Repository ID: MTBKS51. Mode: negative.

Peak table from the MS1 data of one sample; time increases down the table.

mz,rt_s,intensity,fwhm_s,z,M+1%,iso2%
134.986,339,9.1e0,4,-,-,-
134.864,340,1.0e1,6,-,-,-
118.990,340,7.1e0,9,-,-,-
780.308,340,3.0e0,5,-,-,-
180.856,341,5.1e0,6,-,-,-
168.837,341,1.1e1,11,-,-,-
117.929,341,7.9e0,4,-,-,-
508.097,342,2.2e1,4,-,-,-
543.170,342,4.7e1,5,-,-,-
427.150,343,3.1e1,4,-,-,-
112.989,343,1.2e1,7,-,-,-
123.895,343,8.4e0,5,-,-,-
587.156,343,2.6e1,3,-,-,-
172.832,343,1.4e1,4,-,-,-
708.099,343,1.1e1,6,-,-,-
165.899,343,4.1e0,4,-,-,-
775.314,344,2.4e1,4,-,-,-
787.261,344,1.4e1,5,-,-,-
117.933,344,7.7e0,3,-,-,-
723.380,344,7.1e0,3,-,-,-
132.870,344,5.1e0,4,-,-,-
367.099,344,4.9e1,2,-,-,-
737.087,344,2.8e1,2,-,-,-
690.074,344,1.8e1,6,-,-,-
726.069,344,1.1e1,4,-,-,-
101.938,344,8.1e0,7,-,-,-
695.081,344,8.1e0,3,-,-,-
205.049,344,8.1e0,5,-,-,-
691.099,345,4.1e1,5,-,-,-
263.865,345,5.4e0,6,-,-,-
658.132,345,4.0e0,5,-,-,-
223.058,345,5.1e1,6,-,-,-
162.982,345,1.1e1,7,-,-,-
691.086,346,3.3e1,3,-,-,-
521.320,346,1.7e1,5,-,-,-
679.140,346,1.1e1,4,-,-,-
694.096,346,7.1e0,3,-,-,-
809.282,347,1.0e1,7,-,-,-
178.977,347,9.1e0,10,-,-,-
134.983,347,6.1e0,5,-,-,-
